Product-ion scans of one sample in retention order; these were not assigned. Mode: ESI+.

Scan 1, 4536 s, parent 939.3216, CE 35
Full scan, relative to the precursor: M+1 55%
663.1020|26
743.2490|24
771.8326|33
782.4613|29
800.5097|38
804.4565|27
817.5768|38
849.2506|46
858.3820|62
894.4400|25
895.2397|44
911.2480|43
920.6102|46
921.6431|100

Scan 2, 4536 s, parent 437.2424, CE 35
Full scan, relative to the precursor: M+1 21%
255.2217|8
257.2433|2
267.1571|4
289.1971|3
293.2154|3
307.2152|9
323.3325|3
341.3885|5
349.2685|5
367.3120|3
387.2599|8
391.3331|5
405.2385|100
419.1856|16

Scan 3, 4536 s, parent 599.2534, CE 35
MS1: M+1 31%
387.2436|15
399.3084|6
405.2103|6
415.3073|6
419.3801|7
431.3256|8
437.1849|13
463.3564|12
491.1595|18
523.3412|17
549.4429|12
566.4978|18
567.3350|100
581.4277|7

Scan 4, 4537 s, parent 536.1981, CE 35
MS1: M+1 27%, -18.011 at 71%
162.9972|52
164.0841|22
177.0344|33
178.0579|20
323.3117|21
341.2203|37
373.0614|56
374.2017|72
381.3227|17
499.1893|19
503.8326|16
517.4571|100
518.4758|54
527.3475|19

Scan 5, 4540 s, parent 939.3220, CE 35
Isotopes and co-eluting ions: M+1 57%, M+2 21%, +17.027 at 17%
392.3275|18
587.4493|26
608.4945|21
756.7114|27
785.4738|46
799.5505|29
807.3132|20
808.5320|48
862.6723|22
906.5894|28
908.5022|33
910.1089|24
921.2369|66
921.8441|100

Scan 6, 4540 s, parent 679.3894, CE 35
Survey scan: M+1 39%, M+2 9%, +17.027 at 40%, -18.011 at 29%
371.1378|24
381.4305|29
481.6634|32
510.8676|40
566.4658|24
567.4429|23
589.3630|23
605.9592|20
635.4954|32
643.6742|35
652.0688|34
660.6476|54
661.4053|100
662.4161|22

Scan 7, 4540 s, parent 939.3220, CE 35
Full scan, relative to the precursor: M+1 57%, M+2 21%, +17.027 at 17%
543.4610|16
635.4982|29
645.2216|20
663.2867|22
680.8744|28
737.5911|11
755.3057|56
765.4042|21
772.9547|19
783.3082|23
800.3936|20
801.0654|100
859.2961|34
921.3274|18

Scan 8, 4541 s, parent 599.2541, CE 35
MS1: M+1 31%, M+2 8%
295.0814|6
387.3047|12
399.1169|5
405.3020|6
419.2853|8
431.3132|8
437.2922|11
463.2700|15
491.3563|17
523.2484|23
549.4173|10
566.4209|15
567.3719|100
581.3680|6

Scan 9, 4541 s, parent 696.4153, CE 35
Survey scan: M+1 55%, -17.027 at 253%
507.6078|11
553.4932|13
574.3069|11
590.8157|12
607.6768|12
622.7044|10
630.1965|13
632.0096|16
633.7437|13
637.7291|17
651.7854|10
677.5278|100
678.6366|58
687.0098|28

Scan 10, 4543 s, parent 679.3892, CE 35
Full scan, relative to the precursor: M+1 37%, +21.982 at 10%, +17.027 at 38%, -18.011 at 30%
304.2769|39
491.2371|33
512.3484|27
549.6364|32
565.6871|47
574.4865|27
579.6034|26
580.3912|22
588.7147|29
593.3555|21
615.7797|24
635.1532|50
660.9876|76
661.6547|100

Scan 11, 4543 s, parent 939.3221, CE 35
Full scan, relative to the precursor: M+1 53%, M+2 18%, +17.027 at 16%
477.5166|54
606.5515|79
611.5750|38
628.3679|66
695.5945|50
710.5289|37
725.3156|37
800.4717|59
808.4229|37
902.3314|79
906.6242|48
913.7685|43
920.5693|58
921.7032|100

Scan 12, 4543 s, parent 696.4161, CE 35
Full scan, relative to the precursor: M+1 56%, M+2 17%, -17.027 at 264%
413.4048|10
439.4284|9
440.5221|11
478.6833|10
513.9502|12
557.3211|14
578.8356|10
603.3018|12
604.5447|20
621.4894|27
637.9764|15
659.6135|14
677.6113|100
678.6341|32

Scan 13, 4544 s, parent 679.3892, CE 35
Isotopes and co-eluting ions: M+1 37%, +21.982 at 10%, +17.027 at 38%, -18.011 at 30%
375.6945|23
551.0721|17
568.3908|31
598.8729|18
606.0983|16
621.8041|16
634.7318|27
648.4611|17
651.5191|17
661.6251|25
662.5185|100
663.3808|17
664.8040|23
670.9756|18

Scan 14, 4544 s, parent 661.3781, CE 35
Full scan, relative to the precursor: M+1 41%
337.4067|84
347.3337|10
353.3091|21
371.3491|29
379.3535|11
389.3594|17
407.4390|13
421.3402|17
427.4780|16
445.3960|83
463.4654|66
481.4254|100
499.5397|15
643.2437|19

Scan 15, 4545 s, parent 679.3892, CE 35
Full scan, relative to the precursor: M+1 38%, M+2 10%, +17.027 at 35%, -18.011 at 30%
204.1657|10
325.2074|12
402.2783|22
415.4855|17
420.9699|14
489.5856|24
549.5254|10
577.5848|22
596.5435|11
608.9521|17
619.5727|35
660.3474|22
661.6000|100
662.3234|12

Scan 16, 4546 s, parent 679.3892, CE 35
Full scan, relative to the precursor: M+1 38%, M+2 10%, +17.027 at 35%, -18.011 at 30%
344.2579|18
354.2111|19
487.4673|36
495.2463|42
508.3606|23
550.2452|18
559.6343|13
560.4180|18
598.5290|15
599.8807|40
616.4183|33
662.3141|100
662.9876|13
663.7872|20

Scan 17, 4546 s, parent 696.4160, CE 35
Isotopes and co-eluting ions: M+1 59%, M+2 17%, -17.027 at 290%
554.1846|25
561.3162|24
601.4463|27
607.4571|22
609.7495|54
621.2155|29
621.8374|31
622.9811|79
635.6117|58
636.8687|23
637.5567|38
660.6140|51
677.4781|100
678.7247|93

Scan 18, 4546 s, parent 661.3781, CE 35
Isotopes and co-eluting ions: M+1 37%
337.3911|70
347.3720|9
353.2954|26
371.3457|41
379.3551|11
389.4340|16
407.3444|10
421.4240|17
427.5096|18
445.4094|85
463.4531|60
481.4331|100
499.4567|25
643.4243|17

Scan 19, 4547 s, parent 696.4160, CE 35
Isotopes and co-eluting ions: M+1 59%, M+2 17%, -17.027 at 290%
420.9673|41
489.1906|30
531.3965|43
543.5380|22
549.4359|37
554.5630|29
574.0036|22
622.8152|29
637.6041|100
638.5822|37
670.3887|23
678.4954|73
679.5049|69
680.8891|23

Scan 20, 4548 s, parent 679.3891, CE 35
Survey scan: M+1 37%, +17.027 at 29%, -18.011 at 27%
285.2605|21
468.4291|22
472.3572|61
496.4136|25
535.2752|22
573.9836|29
605.8340|27
638.3537|30
647.5991|27
648.5887|43
652.6203|43
661.6010|100
662.2073|91
662.9184|65

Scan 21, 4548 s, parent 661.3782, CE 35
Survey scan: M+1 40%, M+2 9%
263.3116|8
337.2795|71
353.3963|24
371.4128|31
379.3600|9
389.2961|14
407.4174|10
421.3918|11
427.3839|17
445.3929|68
463.3770|55
481.4230|100
499.3564|23
643.2690|11

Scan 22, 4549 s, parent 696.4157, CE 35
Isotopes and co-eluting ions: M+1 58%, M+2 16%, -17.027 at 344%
373.2017|35
413.3915|23
449.6702|18
483.3610|22
495.3692|30
508.6074|29
526.5236|25
527.3878|30
636.9498|22
637.6257|86
661.4106|42
666.9512|20
678.3530|65
679.5970|100

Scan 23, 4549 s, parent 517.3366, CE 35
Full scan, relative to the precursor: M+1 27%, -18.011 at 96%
177.0531|31
291.1547|26
323.1537|60
355.0536|23
359.2576|43
359.9091|19
371.2919|33
407.2314|10
411.6949|9
452.9490|9
481.4708|17
485.3647|58
498.9054|21
499.5057|100

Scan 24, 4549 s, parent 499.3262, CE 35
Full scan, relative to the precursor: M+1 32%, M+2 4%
245.2478|13
263.2480|18
305.3655|7
317.3565|8
335.3681|10
337.3277|100
347.4077|6
353.3549|14
371.4454|20
389.3403|10
407.4589|9
445.4302|33
463.3855|28
481.3934|42

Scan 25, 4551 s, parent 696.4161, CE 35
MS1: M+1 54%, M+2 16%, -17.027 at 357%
359.3957|37
378.3830|20
487.2719|15
524.2882|16
526.2066|41
535.6121|17
544.4109|17
613.7519|16
626.6917|14
637.4975|100
661.6222|24
669.8228|17
678.8688|40
679.7708|18

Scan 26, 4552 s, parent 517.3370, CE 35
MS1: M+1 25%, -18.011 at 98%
161.0974|9
177.0366|46
291.1436|27
323.2274|83
355.4227|24
359.2635|81
360.0244|16
371.3497|40
387.1721|9
471.0902|9
475.5609|16
481.4876|21
485.2863|57
499.2458|100

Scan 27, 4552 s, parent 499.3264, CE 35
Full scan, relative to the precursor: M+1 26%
263.3271|15
287.3125|5
317.3734|5
329.3304|7
337.3389|100
353.3876|15
371.3781|19
379.4245|5
389.4406|9
407.3787|8
427.2934|7
445.4825|40
463.3921|32
481.2867|49

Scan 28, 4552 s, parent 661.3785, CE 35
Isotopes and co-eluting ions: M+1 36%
335.3553|10
337.3060|65
353.3329|23
371.3561|27
379.3854|10
389.3955|14
407.3235|11
421.4646|13
427.3637|19
445.3976|68
463.4727|65
481.3596|100
499.3163|21
643.2945|8

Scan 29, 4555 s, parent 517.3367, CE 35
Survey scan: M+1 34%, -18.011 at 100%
177.1562|23
291.3400|16
323.1450|28
340.9183|8
359.3620|61
371.4077|58
373.3929|8
457.3178|8
473.0233|9
475.3039|21
481.4390|13
485.2012|46
499.3477|100
507.5027|10

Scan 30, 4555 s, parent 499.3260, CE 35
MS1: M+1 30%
245.2251|14
263.2916|17
317.3066|8
335.3493|7
337.3943|100
343.3697|7
353.2511|17
371.3406|23
389.3580|9
407.2507|9
427.4009|9
445.3498|36
463.3905|29
481.3327|53

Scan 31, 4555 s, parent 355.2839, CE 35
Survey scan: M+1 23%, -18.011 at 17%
135.0435|3
149.1254|4
161.1825|3
163.0812|3
165.1060|4
175.1902|3
179.1597|4
189.1917|3
245.2057|49
247.3111|5
263.2050|91
265.1947|10
281.1629|12
337.3426|100

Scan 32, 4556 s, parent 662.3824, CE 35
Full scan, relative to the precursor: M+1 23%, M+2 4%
329.3819|8
337.4163|54
347.3079|8
353.3554|19
371.3203|24
379.4254|10
389.3071|13
407.4376|9
421.3980|13
427.4450|15
445.3650|67
463.4621|55
481.3441|100
499.3253|23

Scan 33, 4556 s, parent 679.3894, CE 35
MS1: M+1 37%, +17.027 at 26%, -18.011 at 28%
301.2117|35
375.3486|14
397.3492|28
431.3235|15
527.6083|13
543.3323|27
549.3008|31
551.3819|31
553.6617|16
575.4551|14
595.6759|14
649.5812|17
663.3054|100
663.9194|31

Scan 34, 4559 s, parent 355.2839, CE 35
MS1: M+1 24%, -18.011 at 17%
123.0719|3
149.1395|4
161.0842|3
163.1477|2
165.1249|2
179.2047|2
189.0946|2
245.2830|49
247.2643|4
263.3222|86
265.3008|8
281.1246|11
319.3622|3
337.3628|100

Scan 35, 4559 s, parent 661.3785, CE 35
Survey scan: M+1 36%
263.3284|10
337.3423|58
353.2962|19
371.3576|26
379.3513|13
389.4037|15
407.3199|11
421.3336|19
427.4559|17
445.3990|78
463.3903|62
481.3776|100
499.3798|22
643.3795|7

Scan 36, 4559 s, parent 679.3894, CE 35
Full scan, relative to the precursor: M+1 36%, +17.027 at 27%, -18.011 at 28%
301.1817|95
397.3211|33
403.4645|44
439.1356|31
449.3867|40
505.3587|45
519.5045|34
542.8561|40
551.4167|39
579.6753|25
619.5829|32
621.7234|38
662.6368|46
663.4861|100

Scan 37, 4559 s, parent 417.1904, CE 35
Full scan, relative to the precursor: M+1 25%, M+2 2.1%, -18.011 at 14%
157.0489|30
171.1491|30
199.2264|28
203.0645|48
213.1835|36
227.1788|41
241.1326|58
245.2184|51
319.1746|31
329.2004|54
333.2228|100
357.2290|36
389.4074|35
399.3429|57

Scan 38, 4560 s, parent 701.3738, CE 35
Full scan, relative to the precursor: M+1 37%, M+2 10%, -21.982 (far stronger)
365.2407|5
421.3466|2
539.4688|100
540.5507|4
571.5342|2

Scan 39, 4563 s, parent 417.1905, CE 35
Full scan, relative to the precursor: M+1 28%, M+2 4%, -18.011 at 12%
169.0938|36
185.0920|33
203.1950|46
213.1179|40
227.1892|48
241.1047|63
245.2035|62
281.1304|33
319.1833|42
329.3251|54
333.1268|100
357.2242|34
389.3814|38
399.2922|84

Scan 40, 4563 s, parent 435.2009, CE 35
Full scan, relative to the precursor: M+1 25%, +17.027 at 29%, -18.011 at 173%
205.1362|8
231.0529|4
245.1619|9
269.1540|4
291.1312|4
293.2245|7
309.2284|36
339.3183|7
347.2691|7
375.2587|7
389.3646|5
399.3886|6
407.3425|4
417.2323|100

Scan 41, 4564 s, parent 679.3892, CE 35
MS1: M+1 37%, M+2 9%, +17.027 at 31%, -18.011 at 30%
286.3147|20
301.3113|25
435.3461|19
463.2740|77
464.2756|30
507.4658|19
522.8092|20
543.5606|25
549.3127|24
561.3503|42
631.7131|23
649.7952|21
662.7375|28
663.4528|100

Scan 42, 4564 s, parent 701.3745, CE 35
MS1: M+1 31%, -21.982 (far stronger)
365.1542|5
421.3552|2
539.4319|100
540.4703|5
570.8241|3
571.4772|8
683.5112|2

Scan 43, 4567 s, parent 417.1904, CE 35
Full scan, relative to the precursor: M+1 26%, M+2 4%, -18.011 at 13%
169.0862|34
171.0115|38
185.0390|38
203.0749|45
213.0482|46
227.1298|41
241.2268|59
245.1757|51
319.1359|41
329.2158|59
333.1534|100
357.2247|42
389.2614|47
399.2754|78

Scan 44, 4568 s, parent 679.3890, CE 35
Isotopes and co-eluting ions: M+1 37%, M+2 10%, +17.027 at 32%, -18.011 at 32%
303.3361|14
399.3014|16
443.5442|11
457.3765|13
461.8146|100
503.5212|27
543.5804|14
561.2978|15
575.4374|11
577.9586|11
606.5861|14
629.2994|11
660.6581|32
661.4624|58

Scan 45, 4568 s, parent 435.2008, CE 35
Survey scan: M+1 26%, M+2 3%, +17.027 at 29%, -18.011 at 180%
205.1200|10
231.1228|5
245.1826|7
259.2643|7
291.1006|5
293.1584|7
309.1658|37
339.2507|6
347.2786|7
375.2536|5
389.3706|7
399.2761|5
407.3781|5
417.2280|100

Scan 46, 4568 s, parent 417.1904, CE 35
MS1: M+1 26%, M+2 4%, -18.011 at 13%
157.0549|32
199.2204|29
203.1191|48
213.1608|38
227.1501|43
241.1466|52
245.2452|60
281.0690|34
319.1567|34
329.2706|59
333.1627|100
357.1784|61
389.2990|41
399.2914|75

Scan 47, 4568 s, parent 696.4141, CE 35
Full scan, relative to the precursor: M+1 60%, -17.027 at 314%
319.1436|11
359.3143|9
524.6007|8
525.4892|13
553.5969|13
603.7206|11
621.6134|43
622.7234|11
627.5850|12
645.5899|11
659.5719|15
660.7012|11
677.6154|100
678.6996|43

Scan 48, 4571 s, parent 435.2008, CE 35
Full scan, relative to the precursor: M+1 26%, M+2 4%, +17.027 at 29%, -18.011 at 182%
205.1603|12
231.1262|5
245.2642|7
259.2196|6
269.1601|4
291.1575|5
293.1011|7
309.1965|35
339.3134|7
347.2388|7
375.2172|8
389.3465|6
399.3382|5
417.3021|100

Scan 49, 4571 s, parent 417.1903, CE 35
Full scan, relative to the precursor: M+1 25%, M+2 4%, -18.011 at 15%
199.0982|36
203.1304|47
213.0774|49
227.1331|42
241.1381|66
245.1277|85
281.0396|40
293.1625|37
319.1855|42
329.2077|75
333.1392|100
357.2050|58
389.3481|44
399.2184|81

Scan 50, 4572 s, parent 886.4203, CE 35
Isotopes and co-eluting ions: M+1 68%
590.6904|44
617.8305|99
692.2783|42
722.5534|49
799.6698|40
809.6285|58
825.2575|58
826.1341|53
842.3559|54
849.6569|73
851.3201|40
867.0951|90
867.8082|100
868.7012|47

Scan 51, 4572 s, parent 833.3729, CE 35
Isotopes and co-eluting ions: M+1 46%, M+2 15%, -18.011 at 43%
585.5759|8
603.3995|46
619.6041|11
643.5452|12
657.4803|39
661.5062|30
705.4025|17
707.4641|11
735.5627|10
745.5406|9
773.5733|60
797.4993|9
805.5333|24
815.4666|100

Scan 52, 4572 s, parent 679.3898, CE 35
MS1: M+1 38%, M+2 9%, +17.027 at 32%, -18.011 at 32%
375.3780|13
395.3455|16
399.3345|15
417.3183|29
443.4809|17
461.6691|100
462.2910|90
561.3657|25
602.3843|12
605.2177|20
619.2156|12
633.4365|13
660.9566|18
661.6059|31

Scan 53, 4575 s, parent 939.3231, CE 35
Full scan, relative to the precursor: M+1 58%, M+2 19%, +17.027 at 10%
327.0759|31
550.3857|35
679.9031|46
721.2717|34
791.8932|30
800.4875|72
807.6068|33
809.5483|31
818.0215|34
837.6659|29
893.4826|32
902.5134|58
920.4462|100
921.5639|68

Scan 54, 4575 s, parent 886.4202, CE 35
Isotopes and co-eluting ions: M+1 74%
347.3351|80
365.3415|70
439.3416|85
498.3903|84
581.4271|100
651.4681|69
667.4097|77
706.7640|91
725.5374|84
737.2210|84
738.4191|63
805.8568|73
823.2588|66
849.4227|79

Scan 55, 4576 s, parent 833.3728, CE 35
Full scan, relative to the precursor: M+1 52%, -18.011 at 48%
603.5065|43
643.4141|13
657.4684|41
661.4752|28
705.5367|15
707.5062|11
715.6472|10
732.5552|10
745.6061|12
773.5057|62
797.4871|17
805.5345|23
814.8382|17
815.5258|100

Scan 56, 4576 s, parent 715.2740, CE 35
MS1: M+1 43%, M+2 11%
365.1949|14
485.4445|34
494.7607|14
520.5742|22
525.2368|15
527.0098|17
587.6315|22
609.4875|15
641.7961|14
646.5768|22
649.4354|17
655.3956|47
697.0562|100
697.8397|27

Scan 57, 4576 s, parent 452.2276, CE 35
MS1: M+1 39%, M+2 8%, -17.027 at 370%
399.3514|5
417.1765|77
433.8143|8
434.9049|100

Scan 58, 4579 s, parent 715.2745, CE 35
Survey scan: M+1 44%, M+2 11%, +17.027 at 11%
399.4818|13
454.4058|13
470.4763|13
512.5835|21
513.5466|13
525.7502|21
535.6469|12
596.5455|14
620.8010|13
627.7244|19
655.2033|15
671.1157|27
696.6298|21
697.6031|100

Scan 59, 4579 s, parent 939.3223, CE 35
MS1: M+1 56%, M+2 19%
561.1376|49
572.1121|43
606.5928|35
634.4019|34
661.6525|35
662.5242|80
665.0585|59
667.6044|41
741.4474|63
773.6015|41
808.4072|52
902.5421|39
920.7427|81
921.4978|100

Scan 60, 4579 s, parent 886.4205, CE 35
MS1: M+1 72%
351.1111|61
390.4056|59
455.3746|94
662.5353|59
677.9605|68
693.3790|49
729.6502|67
757.4225|100
766.2153|92
803.5506|65
849.4125|73
853.6298|60
856.1823|69
868.1233|93

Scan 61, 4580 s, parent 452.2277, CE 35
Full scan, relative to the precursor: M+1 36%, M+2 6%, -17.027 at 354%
399.2786|4
417.1993|88
423.3690|2
434.1100|23
434.9777|100

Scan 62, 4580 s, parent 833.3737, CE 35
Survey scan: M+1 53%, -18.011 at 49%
603.4472|44
639.4911|11
643.4747|10
657.4529|43
661.4781|30
705.4847|14
707.5356|15
735.4727|12
745.5938|13
773.5027|63
797.5568|13
805.5580|18
814.8455|12
815.5659|100

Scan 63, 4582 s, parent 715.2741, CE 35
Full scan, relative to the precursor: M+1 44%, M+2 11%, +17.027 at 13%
230.2698|14
371.2501|18
465.0800|12
472.3335|14
527.6473|12
543.5192|11
616.4471|22
621.2303|10
630.5229|10
654.6157|22
655.9092|10
671.6777|13
687.3208|14
697.2244|100

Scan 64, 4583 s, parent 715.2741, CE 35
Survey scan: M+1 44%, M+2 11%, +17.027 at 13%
415.2794|29
498.3192|21
544.7914|17
571.1063|28
582.8467|16
589.2291|22
596.8984|17
629.0245|16
632.4313|17
635.3875|16
655.4944|38
657.5617|18
680.4367|17
697.6942|100

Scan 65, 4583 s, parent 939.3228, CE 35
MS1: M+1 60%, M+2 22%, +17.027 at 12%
442.8281|72
559.6147|39
663.4037|47
678.1155|40
720.6183|75
770.9676|100
793.6078|74
801.3879|38
809.8238|61
869.8900|43
878.5244|46
895.7252|57
920.6880|38
921.6164|71

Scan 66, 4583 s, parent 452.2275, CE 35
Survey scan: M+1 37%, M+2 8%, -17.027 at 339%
399.3510|5
417.1775|86
423.3929|2
433.5218|9
434.3518|18
434.9829|100

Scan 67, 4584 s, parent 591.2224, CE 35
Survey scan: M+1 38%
175.1390|5
188.9688|14
190.1044|3
201.0902|8
203.1472|18
205.0878|19
247.0756|100
263.1180|3
265.0110|4
295.2473|14
325.2336|4
327.2769|52
572.4293|4
573.3307|12

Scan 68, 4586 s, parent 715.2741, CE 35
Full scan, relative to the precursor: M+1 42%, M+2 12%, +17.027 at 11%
269.2052|19
359.4370|32
456.9358|20
467.4977|23
479.4335|21
507.3914|23
515.1807|19
589.5262|25
599.2699|26
611.4881|39
636.1386|25
655.3852|34
697.4512|100
698.5280|86

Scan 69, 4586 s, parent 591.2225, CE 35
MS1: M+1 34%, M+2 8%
175.0929|5
177.1132|4
189.1300|10
201.0231|4
203.1226|20
205.1002|20
247.0520|100
263.2727|3
295.2009|12
325.2258|6
327.2724|54
572.4256|4
573.2245|11
581.4345|3

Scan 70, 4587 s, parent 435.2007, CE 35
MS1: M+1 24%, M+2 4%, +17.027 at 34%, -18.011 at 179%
204.9727|23
245.2242|19
259.1730|18
269.1093|11
293.2180|16
309.1936|69
310.2959|21
329.2689|11
339.3204|20
347.3071|26
375.3089|18
407.3237|11
417.3238|100
418.3368|55

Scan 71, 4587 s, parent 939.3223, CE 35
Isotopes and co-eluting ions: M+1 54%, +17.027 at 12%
371.3499|18
449.3428|14
513.7283|16
525.6635|13
582.9087|18
635.2429|35
756.5867|13
790.4839|28
801.2061|15
819.1833|19
893.5518|14
895.3430|22
896.0619|20
921.4671|100

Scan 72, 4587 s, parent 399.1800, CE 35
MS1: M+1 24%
167.0780|28
181.1405|31
185.1848|25
209.0490|54
223.1546|63
227.1656|54
241.1642|100
281.2210|27
303.1794|38
311.2941|60
337.3182|28
339.2247|32
353.2008|41
381.2350|94

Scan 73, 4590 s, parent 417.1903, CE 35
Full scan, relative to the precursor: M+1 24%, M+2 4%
169.1405|38
199.1956|37
203.1423|52
213.0992|45
227.1129|34
241.1644|69
245.1089|56
281.1993|35
319.2255|50
329.2656|63
333.2215|100
357.2705|51
389.4119|48
399.1714|89

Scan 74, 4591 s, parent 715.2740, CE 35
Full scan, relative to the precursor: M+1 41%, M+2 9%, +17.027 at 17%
369.3512|15
419.1099|15
438.3995|15
497.7495|16
529.3765|17
541.3965|31
568.4019|18
648.7424|15
666.7059|17
671.2641|16
683.2481|17
683.9548|17
697.4643|100
698.7021|37

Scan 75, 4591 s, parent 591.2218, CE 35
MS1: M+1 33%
189.0482|6
203.1782|22
205.0121|15
246.9998|100
295.2561|9
325.1934|7
327.2370|55
516.5264|13
517.4024|5
525.8187|6
572.5827|9
573.3572|12
574.2658|7
581.6550|6

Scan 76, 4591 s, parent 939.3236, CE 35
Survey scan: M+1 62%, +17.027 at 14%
405.4033|33
491.4270|15
570.5885|22
635.4496|15
697.5161|71
755.3948|35
773.0688|18
793.4727|39
801.3530|15
811.6697|22
819.5601|13
895.7795|84
921.5787|100
922.6660|29

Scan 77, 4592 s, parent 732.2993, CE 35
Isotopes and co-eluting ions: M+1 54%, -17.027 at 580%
360.8920|34
467.5668|33
485.7211|39
523.3682|30
535.1221|80
583.8547|100
584.9962|54
597.5195|33
671.4882|45
678.4852|55
685.1981|30
700.1499|78
713.3445|39
714.4295|90

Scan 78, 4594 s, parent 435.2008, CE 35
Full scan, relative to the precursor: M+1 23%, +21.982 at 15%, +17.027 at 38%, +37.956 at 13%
205.1802|11
215.0748|4
255.1785|5
259.2068|6
291.2677|6
293.1322|9
309.2133|37
339.2838|6
347.3591|4
375.1936|7
389.0841|8
399.2908|7
407.2477|6
417.2133|100

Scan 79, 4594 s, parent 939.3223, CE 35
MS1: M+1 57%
513.5468|27
635.3653|53
653.2952|22
697.4715|76
713.2557|24
755.1473|25
793.5070|48
801.8491|36
809.7006|66
811.5430|30
895.5530|57
896.6364|29
921.6136|100
922.3314|27

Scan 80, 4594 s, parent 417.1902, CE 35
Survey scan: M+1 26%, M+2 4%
203.1355|32
223.1658|30
227.1342|44
241.2573|46
245.1706|59
281.1375|29
293.2491|28
319.1370|29
329.3912|60
333.1445|100
357.1736|56
389.3588|41
399.2675|78
400.3959|34

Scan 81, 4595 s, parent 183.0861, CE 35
68.9627|4
99.0397|3
111.0689|3
129.0280|11
142.0042|9
146.9935|63
164.9939|100

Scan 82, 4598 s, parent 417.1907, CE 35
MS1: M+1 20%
156.9714|26
169.0484|30
197.1367|26
203.1750|37
213.2002|35
227.1941|35
241.2120|45
245.1268|45
319.1893|31
329.2374|42
333.1557|80
357.2426|56
389.2614|36
399.2967|100

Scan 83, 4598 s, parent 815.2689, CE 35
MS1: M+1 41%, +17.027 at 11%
503.9828|64
553.3940|66
575.2271|43
638.3381|45
659.2969|42
668.9958|36
692.0483|53
692.8005|52
711.8219|44
761.9098|66
770.6259|38
782.8550|33
796.9188|100
798.9608|37

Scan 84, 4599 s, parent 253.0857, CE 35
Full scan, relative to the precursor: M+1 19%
98.8962|6
122.9622|5
129.1310|10
151.0691|100
152.0477|12
169.0240|7
175.0017|10
176.9366|20
193.1496|5
197.0876|8
211.2184|8
225.1606|13
235.1077|22
237.9959|13

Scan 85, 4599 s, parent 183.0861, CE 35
68.9510|4
98.9862|2
111.0645|3
123.0400|2
128.9538|11
141.9805|7
147.0865|61
164.9769|100

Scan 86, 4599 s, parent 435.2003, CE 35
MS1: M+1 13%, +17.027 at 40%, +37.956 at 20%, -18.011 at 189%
287.2156|12
289.3529|11
293.1784|23
307.2114|13
309.1407|42
339.3802|11
347.3229|15
373.1161|13
375.2639|14
377.3269|15
389.3924|13
407.2719|13
416.7660|41
417.4588|100

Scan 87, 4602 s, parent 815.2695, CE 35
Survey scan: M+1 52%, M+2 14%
416.4482|29
535.4341|38
553.3098|36
666.3789|31
693.3715|24
717.9329|25
761.3921|41
762.7088|39
768.6757|30
769.6721|25
782.3702|30
788.3052|34
796.5452|100
797.4852|83

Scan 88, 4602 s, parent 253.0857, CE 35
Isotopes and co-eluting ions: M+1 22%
98.9681|10
123.0900|4
129.0875|6
151.0638|100
152.0915|8
174.9481|25
176.9776|28
185.0759|4
197.0584|7
207.1830|8
217.1350|8
225.1922|21
235.2032|34
238.2195|16

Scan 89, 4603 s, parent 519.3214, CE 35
185.0621|100
500.7343|5
501.4171|67

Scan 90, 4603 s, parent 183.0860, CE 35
68.9922|4
98.9469|3
111.0130|2
123.0285|2
129.0255|10
141.8267|8
146.9735|61
164.9883|100

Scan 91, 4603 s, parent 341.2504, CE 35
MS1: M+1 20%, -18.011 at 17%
109.0637|2
121.1112|3
135.0163|4
149.0274|2
161.1010|2
217.1317|2
247.2817|5
299.2563|2
305.3768|3
323.2703|100

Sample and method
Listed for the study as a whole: Petroselinum crispum, blank sample
Mass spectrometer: LTQ-FT (Thermo Fisher Scientific)
This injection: cultivar: Paramount; treatment: cultivation shelf grown, 15N labeled; tissue: root; organism: Petroselinum crispum
Title: LC-MS analysis of parsley
Repository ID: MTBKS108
